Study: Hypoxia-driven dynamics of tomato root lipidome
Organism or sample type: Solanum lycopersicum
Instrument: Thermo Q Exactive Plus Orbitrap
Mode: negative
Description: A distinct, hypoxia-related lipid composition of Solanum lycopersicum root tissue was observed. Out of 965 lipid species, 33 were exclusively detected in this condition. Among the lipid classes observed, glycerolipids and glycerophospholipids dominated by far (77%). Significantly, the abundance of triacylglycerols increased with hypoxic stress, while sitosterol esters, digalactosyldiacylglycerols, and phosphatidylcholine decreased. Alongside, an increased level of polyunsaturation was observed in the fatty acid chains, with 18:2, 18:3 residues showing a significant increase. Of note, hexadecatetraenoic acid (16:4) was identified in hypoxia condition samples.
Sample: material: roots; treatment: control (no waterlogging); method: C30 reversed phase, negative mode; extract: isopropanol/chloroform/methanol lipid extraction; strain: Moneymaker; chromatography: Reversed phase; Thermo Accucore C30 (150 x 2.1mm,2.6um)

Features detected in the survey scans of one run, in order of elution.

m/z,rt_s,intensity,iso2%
303.898,737,1.5e5,-
180.973,737,1.2e5,-
128.927,737,1.1e5,-
115.915,737,1.1e5,-
159.893,737,1.1e5,-
156.894,737,1.0e5,-
198.864,737,8.6e4,-
164.894,737,6.7e4,-
119.923,737,6.3e4,-
260.899,737,6.2e4,-
959.594,737,6.1e4,-
159.982,737,5.5e4,-
343.853,737,5.5e4,-
134.893,738,5.2e5,-
145.930,738,3.6e5,-
796.512,738,3.2e5,21
770.498,738,2.7e5,16
259.901,738,2.3e5,-
199.850,738,1.9e5,-
213.910,738,1.8e5,-
160.917,738,1.7e5,-
118.935,738,1.5e5,-
201.858,738,1.4e5,-
113.024,738,1.4e5,-
101.940,738,1.3e5,-
261.914,738,9.4e4,-
206.883,738,8.0e4,-
144.928,738,7.3e4,-
146.938,738,6.9e4,-
762.507,738,6.1e4,-
214.859,738,5.9e4,-
200.851,738,5.6e4,-
189.920,740,5.2e5,-
226.978,740,2.7e5,-
113.023,740,2.5e5,-
131.914,740,2.0e5,-
112.944,740,1.6e5,-
112.988,740,1.5e5,-
341.857,740,1.4e5,-
160.934,740,1.4e5,-
101.923,740,1.3e5,-
779.499,740,1.2e5,-
115.959,740,1.2e5,-
160.892,740,1.2e5,-
157.900,740,1.1e5,-
256.906,740,1.1e5,-
115.878,740,1.1e5,-
210.916,740,9.6e4,-
160.990,740,8.6e4,-
332.827,740,7.6e4,-
754.539,740,7.4e4,-
334.855,740,7.4e4,-
353.212,740,7.3e4,-
116.968,740,6.4e4,-
158.892,740,6.3e4,-
340.859,740,5.9e4,-
116.886,740,5.7e4,-
784.513,740,5.2e4,-
335.856,740,5.1e4,-
698.477,742,5.2e5,-
114.933,742,5.1e5,-
112.980,742,1.7e5,-
336.856,742,1.2e5,-
794.534,742,1.0e5,-
333.856,742,7.4e4,-
629.127,742,6.7e4,-
144.916,742,6.7e4,-
330.857,742,6.0e4,-
130.928,743,2.9e5,-
575.435,743,2.7e5,-
693.475,743,1.9e5,-
114.988,743,1.4e5,-
682.487,743,9.2e4,-
184.889,743,8.5e4,-
161.893,743,6.9e4,-
257.908,743,6.9e4,-
643.441,743,6.6e4,-
228.905,743,6.3e4,-
795.500,743,5.9e4,-
183.897,743,5.7e4,-
204.882,743,5.3e4,-
176.912,743,5.1e4,-
750.507,745,2.8e5,-
705.471,745,1.6e5,-
112.946,745,1.6e5,-
112.981,745,1.5e5,-
728.478,745,9.7e4,-
614.500,745,8.3e4,-
152.034,745,7.4e4,-
975.490,751,8.3e4,-
894.547,751,5.2e4,-
892.608,753,5.6e4,-
825.786,753,5.2e4,-
826.643,755,1.4e5,-
790.551,756,2.7e5,-
754.503,757,1.1e5,-
766.541,757,9.6e4,-
772.515,759,1.4e5,-
827.646,759,6.8e4,-
816.531,760,5.9e4,-
719.487,761,2.1e5,13
713.495,762,1.2e5,-
947.594,763,1.2e5,-
889.530,763,9.8e4,-
127.039,763,9.4e4,-
791.530,765,1.0e5,-
935.519,765,7.6e4,-
856.525,765,6.4e4,-
112.980,767,9.6e4,-
765.516,767,7.8e4,-
741.471,768,1.8e5,-
340.236,770,2.1e5,-
767.487,770,1.5e5,-
112.945,770,1.0e5,-
657.450,770,7.1e4,-
840.545,771,3.4e5,13
726.550,771,2.1e5,16
814.561,771,2.0e5,9
715.456,771,8.1e4,-
760.558,771,6.1e4,-
767.531,773,3.0e5,10
100.924,773,1.7e5,-
762.530,773,9.0e4,-
730.503,773,6.2e4,-
146.926,773,5.6e4,-
146.922,775,2.9e5,-
112.980,775,9.8e4,-
112.946,775,9.3e4,-
112.981,775,8.8e4,-
134.921,775,8.5e4,-
112.998,775,6.8e4,-
173.925,775,5.4e4,-
766.539,776,6.9e4,-
226.978,776,5.1e4,-
117.935,778,4.6e5,-
643.178,778,1.1e5,-
341.857,778,6.7e4,-
342.855,778,6.6e4,-
258.901,780,5.1e5,-
212.910,780,4.5e5,-
200.858,780,3.0e5,-
951.234,780,1.5e5,86
135.893,780,1.3e5,-
259.901,780,1.0e5,-
212.849,780,7.6e4,-
157.900,780,6.0e4,-
209.849,780,5.2e4,-
845.428,781,5.4e5,19
136.890,781,3.9e5,-
137.891,781,6.8e4,-
132.899,781,5.7e4,-
838.434,783,8.8e4,-
886.438,783,5.4e4,-
830.569,786,1.1e5,-
577.447,786,6.6e4,-
707.487,787,1.8e5,17
561.523,787,1.7e5,-
738.453,787,1.1e5,-
887.438,787,8.6e4,-
831.530,789,1.3e5,-
852.574,789,9.9e4,-
760.557,791,1.3e5,20
737.857,791,6.6e4,-
217.853,793,1.7e5,-
842.428,793,1.2e5,-
843.433,793,1.1e5,-
214.859,793,8.3e4,-
115.878,793,6.7e4,-
812.419,793,5.2e4,-
598.505,794,4.6e5,8
767.531,794,7.2e4,-
843.529,794,6.6e4,-
666.492,795,1.0e5,-
781.632,795,6.8e4,-
405.337,797,1.8e5,-
856.443,797,7.5e4,-
752.535,799,5.9e4,-
596.490,800,4.1e5,-
710.466,800,2.7e5,-
664.477,800,2.6e5,-
771.518,803,2.3e5,-
768.518,803,9.4e4,-
707.487,805,1.3e5,-
112.998,805,7.7e4,-
835.559,807,1.5e5,-
824.546,807,8.8e4,-
859.534,808,4.0e5,17
756.563,808,1.2e5,-
117.918,810,2.5e5,-
112.988,810,1.6e5,-
112.980,810,1.4e5,-
776.545,811,3.3e5,15
798.529,811,2.8e5,24
113.023,811,2.5e5,-
181.086,811,1.2e5,-
709.481,811,7.8e4,-
111.007,811,6.8e4,-
114.988,813,1.2e5,-
136.890,815,1.2e5,-
680.487,815,7.9e4,-
158.967,815,6.8e4,-
152.034,815,6.6e4,-
115.915,815,5.5e4,-
683.466,816,2.8e5,-
231.931,816,2.7e5,-
873.550,816,1.3e5,-
184.889,816,7.9e4,-
115.959,816,6.5e4,-
193.037,816,6.2e4,-
159.039,816,5.9e4,-
840.471,816,5.8e4,-
133.922,818,4.1e5,-
739.541,818,3.2e5,-
786.573,818,1.6e5,-
127.039,818,1.2e5,-
737.546,818,9.4e4,-
781.547,818,8.2e4,-
793.514,819,4.1e5,15
130.928,819,2.0e5,-
131.914,819,1.3e5,-
118.935,819,1.1e5,-
158.981,819,8.2e4,-
731.487,819,5.8e4,-
784.514,821,3.8e5,-
101.932,821,3.6e5,-
764.523,821,2.8e5,13
221.878,821,1.2e5,-
160.917,821,1.1e5,-
999.626,821,9.3e4,-
161.893,821,7.5e4,-
115.915,821,6.3e4,-
159.041,821,5.8e4,-
693.450,821,5.7e4,-
115.961,821,5.6e4,-
118.923,823,3.5e5,-
189.920,823,3.3e5,-
118.925,823,1.9e5,-
770.534,823,1.3e5,-
551.199,823,1.2e5,-
206.972,823,1.1e5,-
188.887,823,1.0e5,-
160.892,823,9.6e4,-
303.898,823,7.9e4,-
164.894,823,7.4e4,-
158.969,823,6.5e4,-
825.562,823,6.1e4,-
189.888,823,5.7e4,-
206.883,823,5.7e4,-
583.136,823,5.7e4,-
258.901,824,4.5e5,-
117.918,824,3.5e5,-
222.878,824,2.7e5,-
145.930,824,2.5e5,-
200.858,824,2.4e5,-
226.978,824,2.1e5,-
219.878,824,1.9e5,-
597.188,824,1.7e5,-
216.879,824,1.7e5,-
112.981,824,1.7e5,-
134.921,824,1.3e5,-
173.925,824,1.2e5,-
437.206,824,1.0e5,-
199.850,824,1.0e5,-
218.877,824,9.8e4,-
102.930,824,9.2e4,-
101.923,824,9.2e4,-
159.893,824,9.0e4,-
407.169,824,8.4e4,-
128.927,824,8.3e4,-
721.503,824,7.5e4,-
336.856,824,7.3e4,-
180.972,824,7.2e4,-
158.910,824,6.6e4,-
343.853,824,6.2e4,-
256.906,824,5.7e4,-
158.892,824,5.6e4,-
333.856,824,5.5e4,-
810.529,824,5.4e4,-
142.928,826,3.4e5,-
114.933,826,3.3e5,-
100.925,826,2.8e5,-
643.178,826,2.3e5,-
220.877,826,2.0e5,-
342.855,826,1.8e5,-
162.892,826,1.8e5,-
341.857,826,1.5e5,-
112.980,826,1.5e5,-
190.888,826,1.2e5,-
224.880,826,1.1e5,-
160.934,826,9.2e4,-
213.910,826,9.1e4,-
156.894,826,8.9e4,-
334.855,826,7.9e4,-
101.940,826,7.9e4,-
261.914,826,7.6e4,-
332.826,826,7.2e4,-
112.990,826,6.6e4,-
340.859,826,5.9e4,-
160.990,826,5.6e4,-
210.916,826,5.3e4,-
145.049,827,3.9e5,-
117.018,827,1.6e5,-
249.978,827,7.7e4,-
115.923,827,6.2e4,-
112.998,829,7.9e4,-
762.527,829,6.0e4,-
774.573,829,5.8e4,-
764.545,831,3.0e5,16
728.515,832,2.0e5,-
836.580,833,1.0e5,22
951.490,835,1.2e5,-
742.542,835,1.6e5,19
950.490,835,6.7e4,-
112.998,836,7.2e4,-
761.525,837,2.7e5,-
756.518,837,2.5e5,17
792.533,837,6.8e4,-
870.548,838,5.9e4,-
801.824,840,7.0e4,-
100.932,840,4.4e5,-
802.460,840,5.8e4,-
803.286,841,5.7e4,-
801.808,841,5.4e4,-
688.492,844,4.7e5,-
767.531,844,2.0e5,13
770.535,844,1.2e5,-
891.544,844,1.2e5,-
106.848,846,1.1e5,-
219.175,846,7.8e4,-
106.959,846,5.5e4,-
145.049,848,3.5e5,-
797.542,848,2.5e5,-
752.524,848,1.4e5,13
743.487,848,1.3e5,-
610.505,848,7.4e4,-
790.561,852,3.9e5,14
529.531,854,2.4e5,-
397.369,854,1.9e5,-
565.510,854,1.9e5,32
592.529,854,1.1e5,-
575.984,854,5.9e4,-
216.853,855,4.3e5,-
158.969,855,9.3e4,-
687.522,855,7.5e4,-
217.853,855,7.1e4,-
642.520,856,2.3e5,-
600.521,856,1.7e5,-
112.980,856,1.1e5,-
112.998,856,9.1e4,-
987.626,858,3.2e5,23
717.472,858,2.5e5,13
668.509,858,7.8e4,-
160.978,858,7.2e4,-
688.511,858,7.2e4,-
812.545,859,2.4e5,16
101.932,859,1.8e5,-
112.980,859,1.7e5,-
112.945,859,1.5e5,-
127.039,859,1.2e5,-
134.921,859,7.1e4,-
159.893,859,6.3e4,-
117.935,861,4.6e5,-
145.922,861,3.8e5,-
156.980,861,3.6e5,-
113.925,861,3.1e5,-
114.933,861,1.9e5,-
142.928,861,1.7e5,-
580.495,861,1.4e5,-
786.573,861,1.3e5,-
226.978,861,1.2e5,-
130.928,861,1.2e5,-
145.930,861,1.2e5,-
342.855,861,1.1e5,-
162.892,861,8.4e4,-
437.206,861,7.8e4,-
206.972,861,7.7e4,-
131.914,861,7.2e4,-
128.927,861,5.9e4,-
696.469,861,5.9e4,-
158.967,861,5.4e4,-
212.910,863,3.5e5,-
231.931,863,2.1e5,-
189.920,863,2.0e5,-
697.482,863,1.7e5,13
861.550,863,1.4e5,-
742.539,863,1.4e5,12
220.877,863,1.4e5,-
341.857,863,1.3e5,-
796.598,863,1.0e5,-
597.188,863,1.0e5,-
258.901,863,8.8e4,-
551.199,863,7.9e4,-
643.178,863,6.9e4,-
156.894,863,6.9e4,-
180.972,863,6.7e4,-
648.482,863,5.9e4,-
160.892,863,5.4e4,-
160.917,863,5.3e4,-
807.530,864,1.4e5,-
666.493,864,1.2e5,-
